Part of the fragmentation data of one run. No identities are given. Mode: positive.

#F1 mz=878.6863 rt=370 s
#Mass, Relative
184.0831, 4
227.1995, 14
309.2807, 14
353.2941, 2
577.5062, 4
577.5400, 4
578.5364, 3
579.5215, 5
597.4951, 3
601.5272, 6
604.5428, 2
605.5149, 2
617.5141, 2
780.5295, 2
780.5572, 9
796.5489, 6
818.4327, 3
878.6879, 100

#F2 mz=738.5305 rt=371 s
#Mass, Relative
118.1195, 3
120.9673, 6
164.0061, 8
281.2476, 5
287.1424, 4
309.2768, 100
453.3678, 5
455.2781, 7
553.5142, 12
555.4667, 4
575.5003, 8
575.5182, 5
597.4861, 64
679.4568, 24
695.4672, 38
721.5202, 10
729.9894, 8
730.0267, 52

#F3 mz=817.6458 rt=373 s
#Mass, Relative
184.0737, 18
630.5427, 3
631.5563, 3
632.5586, 14
758.5697, 10
759.5736, 100
808.5913, 12
809.5977, 7

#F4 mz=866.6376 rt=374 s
#Mass, Relative
184.0728, 12
808.5856, 100
866.6372, 27

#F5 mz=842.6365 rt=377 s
#Mass, Relative
184.0726, 13
784.5845, 100
842.6370, 30

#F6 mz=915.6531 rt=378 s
#Mass, Relative
184.0721, 4
309.2793, 13
310.2701, 2
311.2951, 13
331.1861, 3
647.5143, 1
655.5522, 2
655.5648, 1
655.5843, 1
771.4759, 1
784.5509, 1
784.5742, 4
784.6009, 4
830.5389, 5
898.6553, 3
907.1336, 13
915.6544, 100

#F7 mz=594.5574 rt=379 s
#Mass, Relative
59.0639, 21
88.1178, 1
101.1069, 2
149.0281, 5
203.0623, 3
262.2563, 2
559.5037, 10
594.5557, 100

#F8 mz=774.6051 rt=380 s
#Mass, Relative
184.0737, 55
185.0752, 11
186.0762, 3
195.0032, 6
387.2849, 9
388.2614, 6
520.3403, 3
575.4825, 5
575.5087, 6
580.5458, 4
589.5172, 5
589.5535, 4
716.5534, 100

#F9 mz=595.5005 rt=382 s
#Mass, Relative
59.0628, 41
578.4459, 2
595.5012, 100

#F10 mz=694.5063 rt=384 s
#Mass, Relative
89.0598, 3
265.2483, 5
309.2791, 25
579.5338, 100
659.5197, 4
677.4761, 4
677.4871, 4
685.9804, 11
694.5114, 30

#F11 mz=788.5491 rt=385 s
#Mass, Relative
603.5322, 71
605.4919, 3
729.4851, 12
788.5494, 100

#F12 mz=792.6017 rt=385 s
#Mass, Relative
184.0732, 30
605.5510, 7
606.5511, 11
607.5560, 54
651.5331, 24
734.5675, 100

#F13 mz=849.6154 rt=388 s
#Mass, Relative
184.0706, 6
309.2776, 29
311.2961, 28
431.3798, 4
479.3332, 5
537.2382, 6
549.4875, 6
550.5060, 11
552.5097, 4
576.5176, 9
577.5079, 6
734.5745, 41
735.5648, 5
786.4656, 5
787.4575, 7
789.4855, 77
841.0718, 9
849.6203, 100

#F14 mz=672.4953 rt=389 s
#Mass, Relative
95.0846, 4
111.0421, 4
199.0948, 2
221.1333, 6
309.2786, 43
375.2870, 7
381.2947, 19
383.3037, 19
384.3129, 13
467.3681, 8
521.4468, 12
549.4647, 3
637.4964, 13
655.3773, 13
663.9851, 46
672.5018, 100

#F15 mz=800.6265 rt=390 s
#Mass, Relative
184.0725, 21
741.4709, 5
742.5707, 100

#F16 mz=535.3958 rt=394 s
#Mass, Relative
83.0884, 12
113.0578, 32
153.1245, 17
155.0706, 53
171.1368, 48
189.1333, 7
207.1306, 28
207.1408, 100
235.1303, 84
253.1413, 48
265.2500, 49
337.2934, 12
393.3188, 60
398.0734, 20
517.3572, 23
517.3903, 38
517.4116, 46

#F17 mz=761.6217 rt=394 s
#Mass, Relative
124.9999, 8
184.0723, 100
185.0754, 41
759.1464, 8

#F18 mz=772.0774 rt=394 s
#Mass, Relative
146.9817, 4
184.0729, 73
185.0764, 8
504.3374, 4
577.5133, 4
599.4963, 12
600.5040, 10
723.4887, 17
723.5223, 4
724.4856, 7
760.5839, 100
761.5875, 83
772.0765, 16

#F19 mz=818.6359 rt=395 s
#Mass, Relative
184.0732, 15
760.5834, 100
818.6265, 30

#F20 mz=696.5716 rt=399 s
#Mass, Relative
135.1131, 5
311.2924, 3
381.3042, 7
383.3177, 3
397.2954, 14
407.3095, 15
407.3264, 5
409.3298, 39
563.4516, 6
563.4849, 12
573.4745, 14
579.5429, 8
581.5428, 74
591.4878, 18
591.5116, 11
661.5399, 19
679.5323, 2
696.5700, 100

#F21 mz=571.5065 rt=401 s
#Mass, Relative
59.0635, 28
271.1914, 23
272.1888, 26
299.2257, 30
300.2238, 43
325.2311, 12
327.2505, 25
328.2545, 36
353.2668, 29
354.2698, 90
381.3026, 19
382.3023, 47
410.3428, 42
413.2723, 32
438.3651, 39
466.3910, 100
494.4271, 65
515.4478, 27

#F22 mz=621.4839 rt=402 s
#Mass, Relative
223.0500, 9
265.2527, 6
271.2056, 11
279.1132, 15
309.2787, 100
335.1709, 17
453.1218, 17
509.1869, 94
556.2736, 8
565.2426, 51
621.4827, 97

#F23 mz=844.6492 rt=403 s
#Mass, Relative
184.0731, 12
786.5997, 100
844.6485, 25

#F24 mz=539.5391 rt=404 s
#Mass, Relative
252.2690, 5
253.2717, 4
264.2682, 44
265.2719, 49
282.2795, 6
283.2827, 7
491.5015, 3
503.5012, 11
521.5119, 100

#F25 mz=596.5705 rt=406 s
#Mass, Relative
59.0638, 19
191.1781, 2
209.1901, 2
297.2412, 1
298.2455, 2
299.2162, 2
325.2377, 30
338.2759, 2
339.2846, 1
353.2682, 20
379.2859, 2
519.4407, 16
520.5149, 3
561.4650, 3
561.4880, 4
579.4560, 2
594.6612, 1
596.5710, 100

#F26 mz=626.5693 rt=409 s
#Mass, Relative
88.0776, 6
88.0908, 4
88.1134, 87
591.4849, 17
591.5156, 18
609.3813, 5
626.5618, 100

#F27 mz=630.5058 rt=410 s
#Mass, Relative
57.0739, 3
119.0891, 4
135.1172, 4
145.0976, 4
203.1770, 6
229.2123, 7
285.2432, 100
311.2349, 10
373.0905, 4
385.2735, 14
595.4224, 8
595.4636, 56
613.4859, 26
630.5142, 89

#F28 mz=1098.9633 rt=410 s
#Mass, Relative
523.4645, 8
558.5136, 5
559.5448, 7
560.4968, 100
561.4448, 30
576.5690, 19
577.5689, 28
594.5816, 5
595.5885, 14
739.6356, 7
901.6506, 5
901.6905, 14
919.6906, 7
1063.7253, 55
1063.7640, 10
1081.7344, 61
1081.7617, 27
1098.9625, 24

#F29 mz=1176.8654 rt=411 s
#Mass, Relative
309.2788, 7
561.4562, 2
562.4542, 1
611.4563, 1
612.4615, 2
612.4832, 1
621.3085, 4
637.4760, 17
638.3254, 2
638.4816, 17
1176.8690, 100

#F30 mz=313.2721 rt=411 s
#Mass, Relative
71.0872, 2
83.0847, 2
85.1024, 4
91.0563, 28
95.0870, 3
149.0243, 38
205.0877, 10
212.1269, 2
239.0660, 2
257.2372, 2
295.2248, 2
296.1951, 1
296.2287, 4
313.2742, 100

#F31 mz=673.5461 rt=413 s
#Mass, Relative
59.0634, 22
59.0733, 4
339.2835, 4
383.3015, 5
383.3214, 10
384.3209, 14
411.3560, 7
412.3665, 5
419.2816, 5
523.4703, 6
550.4825, 4
550.5004, 5
588.4681, 10
638.5319, 13
638.5721, 5
656.5106, 9
656.5479, 10
673.5549, 100

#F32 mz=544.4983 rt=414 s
#Mass, Relative
257.2155, 3
271.2283, 3
285.2428, 15
299.2588, 16
313.2798, 4
327.2892, 6
509.3415, 2
509.4566, 56
527.3860, 11
527.4795, 4
544.5013, 100

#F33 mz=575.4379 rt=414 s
#Mass, Relative
147.1193, 12
309.2802, 100
575.4384, 67

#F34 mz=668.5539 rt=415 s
#Mass, Relative
104.0678, 6
311.2649, 7
327.2572, 7
353.2608, 17
379.2759, 15
381.3001, 4
383.3229, 8
397.2851, 6
397.3034, 4
405.2863, 6
425.3137, 8
521.4456, 26
521.4641, 4
547.4724, 100
623.3075, 5
633.5255, 10

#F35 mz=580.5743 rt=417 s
#Mass, Relative
59.0634, 16
123.1171, 9
173.1313, 3
233.1856, 12
239.2326, 2
307.2303, 7
313.2736, 69
335.2601, 6
517.4697, 30
545.4534, 26
545.4958, 3
563.4473, 4
563.4741, 11
580.5705, 100

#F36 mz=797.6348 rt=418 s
#Mass, Relative
184.0734, 62
185.0730, 7
186.0775, 5
481.3801, 4
606.6437, 4
607.5629, 20
608.5715, 100
656.5508, 8
656.5784, 6
752.5646, 5
780.5789, 6
780.6222, 9

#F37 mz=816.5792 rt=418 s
#Mass, Relative
146.9816, 1
519.4550, 1
588.4569, 1
631.5688, 19
633.5221, 5
675.5266, 1
757.5117, 16
799.6921, 1
816.5822, 100

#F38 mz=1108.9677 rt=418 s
#Mass, Relative
309.2803, 20
311.2570, 18
544.4986, 67
544.5216, 35
547.4631, 14
547.4786, 73
582.5115, 100
587.4706, 74
603.5814, 27
785.5899, 16
1090.7059, 19
1090.7518, 37
1090.7766, 18
1091.2729, 30
1091.7616, 19
1091.8046, 73
1091.8341, 26
1108.9791, 49

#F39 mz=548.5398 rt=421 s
#Mass, Relative
81.0685, 2
85.1072, 3
95.0902, 2
123.1138, 3
135.1162, 2
136.1237, 2
266.2831, 44
282.2791, 7
284.2925, 9
305.1396, 5
530.5341, 43
531.2904, 3
548.5338, 100

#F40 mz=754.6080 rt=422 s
#Mass, Relative
362.2772, 3
364.2581, 7
365.2635, 8
365.2867, 4
366.2648, 3
389.3060, 12
390.3051, 23
391.3104, 20
481.3515, 8
549.4832, 4
613.5484, 100
719.5737, 7
719.5921, 8

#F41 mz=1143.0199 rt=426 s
#Mass, Relative
264.2659, 7
516.5111, 5
534.5225, 100
552.5328, 80
590.4893, 10
591.4998, 5
1143.0352, 7

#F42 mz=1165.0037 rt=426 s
#Mass, Relative
574.5145, 100
613.4774, 77
1165.0023, 63

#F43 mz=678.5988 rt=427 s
#Mass, Relative
88.0746, 8
88.1140, 100
221.1491, 10
283.1736, 27
309.2847, 3
341.2974, 9
580.5369, 57
643.5165, 13
661.3759, 4
661.4081, 9
661.4372, 59
661.4938, 18

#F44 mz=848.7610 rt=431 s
#Mass, Relative
184.0725, 12
547.4769, 2
549.4861, 35
550.4917, 2
551.4998, 11
574.4805, 2
575.4995, 40
576.5054, 2
577.5157, 20
599.5014, 2
603.5378, 10
789.6182, 2
790.6201, 22
795.6429, 1
813.6346, 4
831.6364, 3
831.7216, 2
848.7656, 100

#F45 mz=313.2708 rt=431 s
#Mass, Relative
57.0725, 4
71.0957, 2
91.0558, 32
109.1003, 2
149.0232, 55
162.0887, 2
205.0815, 15
212.1339, 6
239.2289, 2
257.2482, 5
296.2032, 2
296.2255, 4
313.2721, 100

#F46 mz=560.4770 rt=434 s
#Mass, Relative
285.2426, 16
286.2451, 31
287.2486, 22
313.2710, 7
314.2764, 34
315.2799, 25
523.4758, 3
524.4738, 8
525.4772, 100
543.4871, 8

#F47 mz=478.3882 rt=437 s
#Mass, Relative
88.1143, 100
291.1140, 4
337.2747, 41
405.2549, 24
461.3084, 36
461.3375, 8
478.3860, 34

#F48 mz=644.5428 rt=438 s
#Mass, Relative
102.0960, 4
103.0871, 4
104.0685, 6
133.0884, 4
311.2628, 3
313.2722, 17
316.2779, 3
337.2781, 3
353.2708, 5
369.2556, 5
381.3072, 7
523.4570, 17
523.4755, 59
525.4724, 12
579.3401, 4
609.5451, 10
626.5772, 7
644.5376, 100

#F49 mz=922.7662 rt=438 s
#Mass, Relative
521.4532, 12
531.3978, 13
589.4802, 15
591.5033, 22
593.5016, 13
601.5157, 11
613.4847, 16
630.4783, 23
631.4964, 17
633.5049, 12
851.7070, 37
864.6558, 11
869.6870, 11
869.7203, 49
887.7308, 69
905.7148, 16
905.7537, 24
922.7791, 100

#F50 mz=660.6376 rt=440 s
#Mass, Relative
289.2517, 6
294.2253, 5
311.2370, 5
312.2382, 8
313.2452, 4
313.2733, 36
314.2769, 70
315.2801, 40
335.2579, 6
337.2731, 48
363.2884, 40
365.3050, 5
385.2737, 4
386.2763, 12
387.2806, 10
625.5131, 58
643.5232, 100
660.6381, 10

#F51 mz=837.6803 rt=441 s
#Mass, Relative
184.0713, 23
313.2726, 1
468.2906, 7
521.4562, 1
550.4860, 5
564.3908, 1
585.5247, 2
605.4449, 1
652.5128, 2
652.5370, 18
819.6838, 4
837.6727, 100

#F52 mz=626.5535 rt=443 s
#Mass, Relative
59.0636, 44
60.0827, 9
328.2543, 14
329.2628, 10
353.2677, 55
354.2720, 100
355.2746, 76
380.2871, 17
381.2954, 16
382.3006, 22
383.2960, 9
409.3200, 15
493.4179, 9
521.4297, 9
521.4462, 34
549.4826, 76
591.4987, 10
609.4975, 14

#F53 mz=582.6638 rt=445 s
#Mass, Relative
165.0906, 10
283.2298, 4
285.2423, 36
311.2579, 50
313.2738, 8
337.2770, 19
339.2910, 4
533.4817, 5
547.4724, 100
547.5091, 7
549.4758, 9
549.5007, 14
553.4702, 4
565.4939, 11
565.5096, 8
565.5268, 5

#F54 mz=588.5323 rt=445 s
#Mass, Relative
311.2586, 8
312.2668, 3
313.2658, 14
314.2724, 15
315.2796, 20
316.2800, 13
317.2847, 4
551.4997, 12
552.5065, 13
553.4984, 100
571.5002, 4
588.5259, 66

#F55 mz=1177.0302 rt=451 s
#Mass, Relative
263.2348, 3
311.2538, 5
313.2756, 29
337.2757, 21
339.2876, 3
549.4901, 34
567.4925, 4
575.5071, 59
584.5173, 16
584.5515, 4
593.5187, 11
610.5404, 100
1177.0204, 12

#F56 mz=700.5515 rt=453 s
#Mass, Relative
145.0896, 3
263.2385, 3
337.2898, 3
379.2812, 15
403.2810, 8
405.3029, 13
407.3157, 9
411.3506, 3
523.4426, 4
523.4717, 8
559.5128, 3
595.4641, 9
618.5011, 3
623.5082, 5
665.5731, 3
683.4940, 4
683.5333, 7
700.5515, 100

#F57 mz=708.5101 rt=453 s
#Mass, Relative
411.2999, 5
435.3047, 12
439.2073, 6
495.2632, 23
551.3296, 35
551.3560, 2
575.4714, 3
575.5005, 30
607.3539, 3
607.3887, 36
651.1870, 8
663.4528, 71
667.2335, 39
691.5746, 3
708.5043, 100

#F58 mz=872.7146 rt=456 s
#Mass, Relative
184.0735, 1
309.2801, 6
547.4691, 1
549.4946, 1
573.4872, 7
575.5027, 15
577.5168, 2
599.4995, 7
601.5230, 4
687.6281, 19
814.6744, 3
814.7034, 1
854.6588, 2
854.6900, 4
855.6758, 1
855.7271, 1
855.7579, 3
872.7215, 100

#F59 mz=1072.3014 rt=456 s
#Mass, Relative
221.0867, 3
266.9973, 1
281.0497, 5
341.0146, 6
355.0670, 23
371.0991, 15
429.0912, 17
445.0981, 2
445.1216, 12
503.0932, 4
503.1091, 2
519.1373, 5
577.1205, 2
1021.2192, 1
1037.2480, 9
1037.2810, 10
1068.8544, 1
1072.3071, 100

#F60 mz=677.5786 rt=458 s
#Mass, Relative
59.0635, 13
263.2373, 1
378.2752, 1
379.2849, 10
380.2887, 13
381.2975, 1
382.3027, 2
405.3004, 1
406.2888, 1
489.4081, 1
544.4509, 1
572.4698, 1
579.5342, 3
599.5035, 1
600.5053, 8
642.5151, 1
660.5248, 5
677.5702, 100

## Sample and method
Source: Homo sapiens
Treatment: vehicle control (untreated)
Method: positive ion mode
Material: white adipose tissue
Title: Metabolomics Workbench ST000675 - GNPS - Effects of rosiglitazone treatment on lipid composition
